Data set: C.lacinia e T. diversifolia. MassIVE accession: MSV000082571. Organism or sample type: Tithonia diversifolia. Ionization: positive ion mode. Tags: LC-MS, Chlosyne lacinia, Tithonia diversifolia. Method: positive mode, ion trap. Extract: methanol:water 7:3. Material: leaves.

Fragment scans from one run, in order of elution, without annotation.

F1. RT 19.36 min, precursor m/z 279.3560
strong (>30%): 219.157
medium (5-30%): 205.178 201.073 149.103

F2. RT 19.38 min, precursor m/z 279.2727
strong (>30%): 219.125 149.125
medium (5-30%): 205.053 201.076

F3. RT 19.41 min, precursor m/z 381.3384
strong (>30%): 275.200 261.191 243.188 215.151 197.168
medium (5-30%): 349.296 293.298 279.168 247.196 233.147 225.136 221.099 205.132 201.183 199.209 187.147 184.120 181.165 179.214 173.198 169.205 157.056 135.173
weak (<5%): 193.204 163.110 155.179

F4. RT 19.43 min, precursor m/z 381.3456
strong (>30%): 275.199 261.177 243.162 215.189 197.164 181.203
medium (5-30%): 331.211 309.180 293.248 279.180 247.241 242.871 233.200 225.169 217.236 207.176 205.202 201.181 199.209 191.199 184.211 183.185 179.203 171.117 163.114 156.154 145.192 133.175

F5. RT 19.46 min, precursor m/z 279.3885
strong (>30%): 219.129 149.075
medium (5-30%): 205.147 201.148
weak (<5%): 261.193

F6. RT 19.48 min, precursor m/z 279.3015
strong (>30%): 219.122 149.156
medium (5-30%): 205.135 201.097 191.133 173.171
weak (<5%): 261.273

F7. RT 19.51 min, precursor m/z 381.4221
strong (>30%): 261.177 243.185 215.151
medium (5-30%): 293.142 279.252 275.194 247.278 233.207 225.145 221.076 205.181 201.140 199.200 197.136 189.062 187.213 181.171 179.154 173.167 171.190 163.157 161.156 145.181 131.111
weak (<5%): 183.163 159.128

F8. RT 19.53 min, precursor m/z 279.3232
strong (>30%): 219.111 149.132
medium (5-30%): 205.163 201.147 200.955 191.117

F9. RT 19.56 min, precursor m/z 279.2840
strong (>30%): 219.120 205.192 149.145
medium (5-30%): 261.235 201.129

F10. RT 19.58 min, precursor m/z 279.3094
strong (>30%): 219.131 149.115
medium (5-30%): 223.242 205.133 201.176 190.867

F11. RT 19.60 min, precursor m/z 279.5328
strong (>30%): 219.139
medium (5-30%): 205.188 204.951 201.131 149.108

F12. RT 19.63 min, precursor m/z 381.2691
strong (>30%): 261.181 243.167 225.184 215.191 197.191
medium (5-30%): 293.219 279.196 275.173 257.213 247.220 219.143 217.151 205.172 201.059 199.208 187.195 183.033 181.110 179.176 173.215 171.192 169.191 165.193 163.132 161.140 159.192 157.182 151.175

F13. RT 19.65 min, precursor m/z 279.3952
strong (>30%): 219.151 149.151
medium (5-30%): 205.119 201.099
weak (<5%): 197.179

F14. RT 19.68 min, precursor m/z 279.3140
strong (>30%): 219.170 149.132
medium (5-30%): 205.084 201.098

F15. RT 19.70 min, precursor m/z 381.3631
strong (>30%): 275.186 261.200 243.192 225.193 215.164
medium (5-30%): 363.282 293.215 279.151 255.211 247.208 233.157 221.134 205.095 203.042 201.219 197.137 187.204 183.195 181.166 179.190 169.108 165.124 163.138 147.146
weak (<5%): 263.180 229.238 184.111

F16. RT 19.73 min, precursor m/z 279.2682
strong (>30%): 219.102 149.134
medium (5-30%): 223.112 205.046 201.180 195.148 145.171
weak (<5%): 205.195

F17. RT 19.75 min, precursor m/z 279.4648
strong (>30%): 219.106 149.133
medium (5-30%): 205.086 201.109

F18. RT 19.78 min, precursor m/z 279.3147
strong (>30%): 219.115 149.091
medium (5-30%): 217.193 205.157 204.904 201.144

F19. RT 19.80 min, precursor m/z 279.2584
strong (>30%): 219.122 149.107
medium (5-30%): 243.116 205.056 201.147
weak (<5%): 202.242

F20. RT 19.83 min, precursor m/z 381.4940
strong (>30%): 261.174 243.159 225.157 215.181 197.185
medium (5-30%): 293.201 275.174 247.233 233.213 219.153 205.065 201.209 199.205 193.196 189.214 187.165 184.205 183.224 181.152 179.175 173.130 171.195 169.194 165.207 163.175 155.188
weak (<5%): 217.197 149.054

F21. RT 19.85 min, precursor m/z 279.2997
strong (>30%): 219.150 149.127
medium (5-30%): 268.992 215.117 205.137 201.141

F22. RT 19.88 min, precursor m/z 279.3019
strong (>30%): 219.133 149.124
medium (5-30%): 233.207 205.168 201.065

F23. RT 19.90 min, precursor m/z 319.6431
strong (>30%): 301.314 283.324 217.265 171.210
medium (5-30%): 289.305 273.314 259.242 257.273 243.255 241.263 231.244 227.213 221.187 215.152 207.242 201.211 199.256 195.074 191.169 185.195 184.148 165.136 157.177 153.181 145.150 143.168
weak (<5%): 275.336 255.318

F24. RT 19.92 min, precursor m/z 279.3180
strong (>30%): 219.139 149.116
medium (5-30%): 205.131 201.177 173.117

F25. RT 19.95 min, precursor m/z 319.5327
strong (>30%): 301.329 283.322
medium (5-30%): 247.304 245.288 243.265 241.256 235.236 233.121 231.175 227.263 221.192 217.211 213.183 209.213 207.211 201.198 199.240 197.179 191.245 189.192 187.211 185.197 175.125 167.165 165.206 159.197 153.154

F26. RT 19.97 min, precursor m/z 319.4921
strong (>30%): 301.316 283.312
medium (5-30%): 273.209 259.309 245.248 241.231 227.250 225.273 217.256 187.226 185.102 181.121 175.154 171.213 161.209 151.196 137.125 125.148
weak (<5%): 215.143 195.176 179.221

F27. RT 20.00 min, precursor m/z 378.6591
strong (>30%): 360.318
medium (5-30%): 342.405 318.354 227.285 213.242 208.247 187.148 185.228 182.229 159.185 147.193
weak (<5%): 257.321 171.204

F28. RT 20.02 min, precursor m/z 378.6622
strong (>30%): 360.404
medium (5-30%): 361.392 342.345 284.273 283.352 227.281 201.243 199.209 185.025 159.166 149.197 147.150 145.183 138.097
weak (<5%): 255.273 215.199 196.180 187.226

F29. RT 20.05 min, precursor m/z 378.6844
strong (>30%): 360.334
medium (5-30%): 361.314 301.283 283.288 227.237 205.166 199.235 198.179 177.148 175.209 173.190 142.993 130.148 119.152
weak (<5%): 284.304 200.179 191.242 185.185

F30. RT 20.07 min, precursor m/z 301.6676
strong (>30%): 283.311
medium (5-30%): 259.293 245.267 243.261 227.243 219.222 199.245 191.246 189.198 187.221 177.223 175.145 173.204 171.213 159.184
weak (<5%): 273.172 271.243 229.248 203.134 151.175
